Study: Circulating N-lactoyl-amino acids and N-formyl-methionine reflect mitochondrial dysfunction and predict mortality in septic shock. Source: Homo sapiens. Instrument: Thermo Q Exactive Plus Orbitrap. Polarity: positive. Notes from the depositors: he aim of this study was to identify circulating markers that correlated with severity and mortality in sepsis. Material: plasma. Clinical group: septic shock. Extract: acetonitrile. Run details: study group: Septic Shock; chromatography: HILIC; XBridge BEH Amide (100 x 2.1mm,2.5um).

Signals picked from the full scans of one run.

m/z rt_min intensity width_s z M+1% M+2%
442.301 3.74 2.3e5 5 - - -
160.097 3.74 1.9e5 5 - - -
98.060 3.74 1.6e5 16 - - -
302.080 3.74 1.4e5 5 - - -
301.118 3.74 1.4e5 15 - - -
235.118 3.74 1.4e5 5 - - -
126.022 3.74 1.4e5 6 - - -
158.081 3.74 1.2e5 16 - - -
337.176 3.74 1.2e5 7 - - -
138.055 3.74 9.9e4 18 - - -
387.165 3.74 9.1e4 6 - - -
168.032 3.74 8.9e4 5 - - -
252.144 3.74 8.5e4 4 - - -
146.081 3.74 8.4e4 12 - - -
173.081 3.74 8.4e4 7 - - -
198.043 3.74 7.8e4 7 - - -
190.107 3.74 7.5e4 15 - - -
145.061 3.74 7.4e4 8 - - -
111.044 3.74 7.3e4 15 - - -
155.056 3.74 6.6e4 5 - - -
154.050 3.74 6.5e4 8 - - -
126.055 3.74 6.1e4 22 - - -
211.133 3.74 6.0e4 17 - - -
97.065 3.74 5.2e4 11 - - -
173.092 3.74 4.5e4 13 - - -
168.077 3.74 4.2e4 17 - - -
113.060 3.76 1.0e6 4 1 5 3
182.048 3.76 9.4e5 4 - - -
189.069 3.76 4.4e5 6 - - -
188.128 3.76 3.8e5 5 - - -
203.048 3.76 3.4e5 5 - - -
293.196 3.76 3.1e5 5 - - -
169.061 3.76 3.0e5 12 - - -
151.112 3.76 2.9e5 5 - - -
133.101 3.76 2.9e5 6 - - -
258.170 3.76 2.2e5 12 - - -
169.122 3.76 2.2e5 6 - - -
142.123 3.76 2.0e5 6 - - -
204.087 3.76 1.9e5 9 - - -
468.153 3.76 1.6e5 5 - - -
142.098 3.76 1.6e5 7 - - -
255.098 3.76 1.5e5 5 - - -
107.086 3.76 1.4e5 5 - - -
187.133 3.76 1.3e5 4 - - -
170.970 3.76 1.2e5 9 - - -
109.101 3.76 1.2e5 8 - - -
303.134 3.76 7.8e4 15 - - -
262.111 3.76 7.7e4 7 - - -
867.280 3.76 7.6e4 5 - - -
213.149 3.76 6.5e4 5 - - -
217.064 3.76 6.5e4 9 - - -
168.066 3.76 5.9e4 12 - - -
105.070 3.76 5.6e4 7 - - -
131.082 3.76 5.1e4 22 - - -
81.070 3.76 5.1e4 20 - - -
271.092 3.78 3.1e5 10 1 12 -
144.982 3.78 1.2e5 68 - - -
269.190 3.78 6.7e4 5 - - -
287.107 3.78 6.7e4 5 - - -
238.107 3.78 5.6e4 9 - - -
229.155 3.78 5.3e4 6 - - -
287.200 3.78 5.2e4 5 - - -
448.306 3.78 5.1e4 5 - - -
147.080 3.80 8.9e5 6 1 10 -
196.060 3.80 7.7e5 6 1 9 -
254.220 3.80 3.9e5 7 - - -
239.091 3.80 2.5e5 6 - - -
85.028 3.80 2.3e5 9 - - -
150.113 3.80 1.7e5 5 - - -
256.224 3.80 1.4e5 7 - - -
466.316 3.80 1.3e5 7 - - -
286.140 3.80 1.3e5 7 - - -
187.096 3.80 8.1e4 10 - - -
193.086 3.80 7.7e4 6 - - -
430.295 3.80 6.4e4 6 - - -
454.316 3.80 6.1e4 5 - - -
368.080 3.80 5.4e4 6 - - -
313.983 3.80 4.4e4 5 - - -
555.310 3.82 3.3e5 6 1 35 -
180.102 3.82 1.9e5 15 - - -
221.081 3.82 1.9e5 5 - - -
256.118 3.82 1.5e5 6 - - -
173.096 3.82 1.1e5 7 - - -
252.125 3.82 1.1e5 7 - - -
111.092 3.82 7.4e4 35 - - -
393.223 3.82 7.0e4 9 - - -
210.076 3.82 6.0e4 6 - - -
155.070 3.82 6.0e4 35 - - -
100.022 3.84 4.7e5 7 - - -
244.066 3.84 4.4e5 6 - - -
100.112 3.84 3.7e5 18 - - -
347.221 3.84 2.9e5 5 - - -
531.310 3.84 2.6e5 5 1 31 -
266.139 3.84 2.5e5 7 - - -
336.074 3.84 1.9e5 6 - - -
705.840 3.84 1.7e5 7 - - -
365.232 3.84 1.6e5 5 - - -
275.160 3.84 1.5e5 6 - - -
541.264 3.84 1.4e5 5 - - -
274.119 3.84 1.1e5 5 - - -
243.069 3.84 1.1e5 6 - - -
251.075 3.84 1.0e5 6 - - -
231.134 3.84 9.1e4 4 - - -
257.149 3.84 7.6e4 5 - - -
558.291 3.84 6.3e4 5 - - -
221.092 3.84 5.6e4 7 - - -
266.106 3.84 5.5e4 10 - - -
317.056 3.84 5.3e4 22 - - -
364.142 3.84 5.2e4 36 - - -
105.001 3.84 5.2e4 6 - - -
123.055 3.84 5.1e4 73 - - -
227.039 3.84 4.9e4 5 - - -
229.118 3.84 4.4e4 6 - - -
683.197 3.86 6.5e5 6 1 32 10
528.317 3.86 4.8e5 5 1 29 -
269.138 3.86 4.3e5 5 - - -
201.033 3.86 3.6e5 5 - - -
118.065 3.86 3.2e5 5 - - -
337.142 3.86 2.8e5 10 - - -
299.139 3.86 2.3e5 14 1 18 -
156.077 3.86 2.3e5 12 - - -
513.299 3.86 2.2e5 6 1 31 -
168.049 3.86 1.7e5 5 - - -
299.237 3.86 1.4e5 5 - - -
666.171 3.86 1.3e5 6 - - -
305.149 3.86 1.1e5 10 - - -
475.171 3.86 1.1e5 9 - - -
553.294 3.86 8.1e4 5 - - -
206.118 3.86 7.8e4 7 - - -
557.326 3.86 6.7e4 11 - - -
254.824 3.86 6.7e4 14 - - -
312.155 3.86 6.0e4 21 - - -
239.106 3.86 5.9e4 9 - - -
759.572 3.86 5.0e4 10 - - -
704.253 3.86 4.7e4 5 - - -
290.105 3.86 4.6e4 7 - - -
335.124 3.86 4.5e4 5 - - -
258.818 3.86 4.5e4 11 - - -
137.046 3.88 6.8e5 8 - - -
257.226 3.88 6.1e5 5 1 19 -
143.107 3.88 3.3e5 5 - - -
298.115 3.88 3.2e5 6 - - -
544.311 3.88 2.6e5 6 1 28 -
698.233 3.88 2.4e5 8 1 37 -
309.133 3.88 2.2e5 5 - - -
166.072 3.88 1.8e5 7 - - -
360.069 3.88 1.5e5 5 - - -
125.096 3.88 1.2e5 5 - - -
260.070 3.88 1.2e5 4 - - -
269.088 3.88 1.1e5 6 - - -
408.180 3.88 1.1e5 9 - - -
533.272 3.88 1.0e5 5 - - -
747.851 3.88 9.2e4 6 - - -
161.117 3.88 8.6e4 5 - - -
574.289 3.88 8.2e4 4 - - -
347.185 3.88 8.1e4 5 - - -
591.316 3.88 8.0e4 6 - - -
688.153 3.88 7.3e4 6 - - -
646.416 3.88 7.1e4 5 - - -
267.134 3.88 7.0e4 5 - - -
188.092 3.88 6.0e4 12 - - -
142.061 3.88 4.6e4 34 - - -
635.341 3.88 4.6e4 5 - - -
498.270 3.88 4.2e4 7 - - -
178.053 3.88 4.1e4 11 - - -
148.097 3.90 1.1e6 5 1 7 -
80.948 3.90 8.1e5 14 - - -
82.945 3.90 3.0e5 14 - - -
170.081 3.90 2.7e5 8 - - -
486.237 3.90 2.5e5 4 - - -
96.922 3.90 2.1e5 13 - - -
530.263 3.90 2.0e5 5 - - -
125.071 3.90 1.8e5 51 - - -
430.316 3.90 1.8e5 6 - - -
206.150 3.90 1.7e5 4 - - -
89.035 3.90 1.4e5 12 - - -
331.115 3.90 1.4e5 5 - - -
173.103 3.90 1.3e5 10 - - -
442.210 3.90 1.3e5 4 - - -
508.219 3.90 1.3e5 4 - - -
198.862 3.90 1.3e5 11 - - -
196.865 3.90 1.2e5 11 - - -
549.267 3.90 1.1e5 4 - - -
138.907 3.90 1.1e5 11 - - -
189.027 3.90 1.1e5 8 - - -
287.100 3.90 1.0e5 6 - - -
720.215 3.90 9.7e4 6 - - -
162.058 3.90 9.7e4 4 - - -
256.821 3.90 9.4e4 13 - - -
191.049 3.90 9.3e4 4 - - -
529.294 3.90 9.3e4 6 - - -
245.096 3.90 9.0e4 4 - - -
343.006 3.90 8.7e4 8 - - -
345.003 3.90 7.5e4 9 - - -
140.904 3.90 7.3e4 11 - - -
249.021 3.90 6.8e4 6 - - -
98.919 3.90 6.5e4 14 - - -
291.119 3.90 6.1e4 6 - - -
112.896 3.90 5.9e4 11 - - -
314.779 3.90 5.9e4 13 - - -
263.139 3.90 5.4e4 6 - - -
250.988 3.90 5.0e4 12 - - -
720.019 3.90 4.6e4 8 - - -
138.066 3.90 4.5e4 16 - - -
101.035 3.90 4.3e4 32 - - -
316.776 3.90 4.1e4 13 - - -
716.025 3.90 4.1e4 5 - - -
190.053 3.90 4.0e4 5 - - -
263.103 3.92 2.2e5 6 - - -
431.181 3.92 1.9e5 5 1 27 -
134.027 3.92 1.7e5 6 - - -
162.076 3.92 1.6e5 6 - - -
88.022 3.92 7.6e4 8 - - -
630.385 3.92 6.1e4 5 - - -
186.113 3.92 5.2e4 5 - - -
314.092 3.92 4.9e4 6 - - -
511.284 3.92 4.6e4 5 - - -
376.269 3.92 4.1e4 5 - - -
224.128 3.94 9.6e5 8 1 13 -
356.134 3.94 1.9e5 5 - - -
207.102 3.94 1.1e5 8 - - -
285.085 3.94 8.5e4 6 - - -
313.101 3.94 7.9e4 6 - - -
271.079 3.94 6.0e4 5 - - -
172.133 3.94 5.0e4 13 - - -
444.223 3.94 5.0e4 5 - - -
189.091 3.94 4.3e4 10 - - -
238.072 3.96 1.2e5 6 - - -
174.113 3.96 1.1e5 6 - - -
281.113 3.96 1.0e5 5 - - -
300.181 3.96 7.7e4 14 - - -
501.263 3.96 7.3e4 4 - - -
275.106 3.96 7.3e4 19 - - -
425.142 3.96 7.0e4 6 - - -
161.096 3.96 5.5e4 9 - - -
474.322 3.96 5.4e4 8 1 40 -
323.160 3.96 4.9e4 8 - - -
297.089 3.96 4.2e4 6 - - -
176.038 3.99 1.9e5 9 - - -
73.076 3.99 1.5e5 8 - - -
608.202 3.99 8.7e4 10 - - -
227.053 3.99 7.0e4 5 - - -
160.133 3.99 5.4e4 6 - - -
639.190 4.01 2.1e5 6 1 33 -
251.128 4.01 9.9e4 6 - - -
467.152 4.01 7.6e4 9 - - -
205.051 4.01 6.2e4 8 - - -
661.172 4.01 5.6e4 6 - - -
87.055 4.03 8.4e5 9 - - -
476.337 4.03 7.2e5 10 1 31 6
104.992 4.03 2.6e5 11 - - -
307.020 4.03 2.5e5 5 - - -
244.154 4.03 1.9e5 9 - - -
255.055 4.03 1.5e5 5 - - -
380.255 4.03 1.1e5 31 - - -
309.017 4.03 9.2e4 6 - - -
372.058 4.03 8.3e4 6 - - -
165.063 4.03 6.4e4 7 - - -
138.055 4.05 4.1e5 8 - - -
265.035 4.05 1.6e5 6 - - -
157.076 4.05 1.5e5 5 - - -
558.291 4.05 1.4e5 6 - - -
117.114 4.05 1.4e5 12 - - -
462.197 4.05 1.1e5 7 - - -
200.997 4.05 9.0e4 11 - - -
153.090 4.05 7.9e4 27 - - -
379.232 4.07 8.6e5 6 1 17 -
560.306 4.07 8.2e5 6 1 33 -
361.222 4.07 5.2e5 6 1 19 -
572.363 4.07 5.1e5 5 1 22 -
445.240 4.07 4.8e5 5 - - -
565.261 4.07 4.0e5 6 - - -
437.285 4.07 3.8e5 5 - - -
132.081 4.07 3.1e5 7 - - -
380.265 4.07 2.8e5 6 - - -
130.065 4.07 2.8e5 6 - - -
409.187 4.07 2.7e5 5 - - -
475.133 4.07 2.1e5 7 - - -
616.389 4.07 2.0e5 6 - - -
273.065 4.07 1.7e5 5 - - -
423.258 4.07 1.5e5 5 - - -
206.095 4.07 1.4e5 7 - - -
170.060 4.07 1.3e5 8 - - -
587.244 4.07 1.3e5 6 - - -
291.031 4.07 1.3e5 11 - - -
117.057 4.07 1.2e5 6 - - -
77.038 4.07 1.1e5 5 - - -
268.104 4.07 7.4e4 6 - - -
115.054 4.07 5.2e4 5 - - -
338.149 4.07 4.9e4 6 - - -
452.277 4.09 9.9e5 6 2 50 -
474.291 4.09 9.8e5 6 2 46 -
496.303 4.09 7.5e5 6 2 41 -
146.060 4.09 6.6e5 9 1 18 -
91.054 4.09 6.1e5 5 1 13 -
144.081 4.09 5.9e5 8 - - -
166.077 4.09 5.9e5 8 - - -
518.317 4.09 4.9e5 6 2 47 -
540.330 4.09 3.5e5 6 2 47 -
103.039 4.09 3.1e5 5 - - -
165.076 4.09 3.0e5 5 - - -
373.162 4.09 2.9e5 5 - - -
436.121 4.09 2.1e5 7 - - -
93.070 4.09 2.1e5 5 - - -
607.312 4.09 2.0e5 9 1 39 -
353.170 4.09 1.9e5 9 - - -
562.343 4.09 1.7e5 6 2 63 -
427.207 4.09 1.5e5 6 - - -
544.311 4.09 1.4e5 3 - - -
708.357 4.09 1.3e5 5 - - -
183.069 4.09 1.2e5 12 - - -
183.102 4.09 1.2e5 7 - - -
445.169 4.09 1.2e5 5 - - -
431.167 4.09 1.0e5 8 - - -
156.102 4.09 9.0e4 7 - - -
378.240 4.09 8.6e4 14 - - -
228.076 4.09 6.3e4 5 - - -
74.071 4.09 6.0e4 11 - - -
446.135 4.09 5.9e4 6 - - -
217.093 4.09 5.6e4 5 - - -
87.044 4.09 5.0e4 7 - - -
142.065 4.09 4.3e4 7 - - -
386.238 4.11 1.1e6 5 2 37 -
308.207 4.11 6.9e5 6 - - -
364.225 4.11 6.7e5 6 2 42 -
291.180 4.11 6.6e5 6 - - -
273.169 4.11 5.9e5 6 - - -
153.127 4.11 5.3e5 6 - - -
207.113 4.11 3.8e5 6 1 18 -
77.038 4.11 2.9e5 5 - - -
329.136 4.11 2.2e5 5 - - -
303.170 4.11 2.0e5 8 - - -
135.117 4.11 1.9e5 6 - - -
798.468 4.11 1.8e5 5 - - -
79.054 4.11 1.6e5 6 - - -
148.076 4.11 1.4e5 6 - - -
759.286 4.11 1.3e5 7 1 49 -
105.070 4.11 1.1e5 7 - - -
287.160 4.11 9.6e4 9 - - -
158.117 4.11 8.9e4 8 - - -
74.024 4.11 8.5e4 9 - - -
164.927 4.11 8.1e4 5 - - -
307.115 4.11 7.3e4 8 - - -
146.980 4.11 6.7e4 39 - - -
244.063 4.11 5.9e4 5 - - -
167.083 4.13 9.2e5 7 - - -
175.079 4.13 7.4e5 7 - - -
171.138 4.13 6.6e5 6 - - -
190.086 4.13 6.3e5 7 - - -
622.364 4.13 5.3e5 5 1 20 -
136.076 4.13 5.3e5 7 - - -
666.390 4.13 4.8e5 5 1 42 -
300.137 4.13 4.1e5 10 1 23 -
710.416 4.13 3.9e5 5 - - -
349.233 4.13 3.8e5 6 - - -
453.151 4.13 3.3e5 6 1 18 -
171.149 4.13 3.2e5 209 - - -
342.212 4.13 3.1e5 5 - - -
595.347 4.13 2.7e5 6 1 36 -
754.442 4.13 2.4e5 5 - - -
187.054 4.13 2.3e5 5 - - -
337.142 4.13 2.2e5 15 - - -
609.328 4.13 2.0e5 7 1 33 -
198.062 4.13 1.9e5 6 - - -
760.584 4.13 1.9e5 14 1 43 -
325.162 4.13 1.9e5 5 - - -
170.092 4.13 1.7e5 15 - - -
758.569 4.13 1.5e5 14 1 40 -
306.986 4.13 1.5e5 7 - - -
163.086 4.13 1.5e5 7 - - -
408.179 4.13 1.5e5 15 - - -
214.143 4.13 1.5e5 12 - - -
355.712 4.13 1.4e5 6 - - -
173.081 4.13 1.3e5 6 - - -
102.046 4.13 1.3e5 6 - - -
220.044 4.13 1.3e5 3 - - -
786.600 4.13 1.3e5 7 - - -
440.117 4.13 1.1e5 6 - - -
584.356 4.13 1.1e5 7 - - -
584.171 4.13 1.1e5 5 - - -
314.148 4.13 1.1e5 12 - - -
115.075 4.13 1.0e5 6 - - -
104.062 4.13 9.5e4 6 - - -
312.155 4.13 9.2e4 7 - - -
147.113 4.13 8.6e4 9 - - -
615.315 4.13 8.5e4 7 - - -
133.097 4.13 8.5e4 7 - - -
623.306 4.13 8.5e4 7 - - -
606.369 4.13 8.4e4 5 - - -
285.219 4.13 8.2e4 5 - - -
625.322 4.13 8.2e4 8 - - -
273.127 4.13 8.0e4 11 - - -
423.126 4.13 6.8e4 7 - - -
375.098 4.13 6.7e4 15 - - -
228.232 4.13 6.7e4 18 - - -
176.128 4.13 6.5e4 12 - - -
95.086 4.13 6.4e4 9 - - -
71.049 4.13 6.4e4 5 - - -
494.080 4.13 6.3e4 8 - - -
178.122 4.13 6.0e4 13 - - -
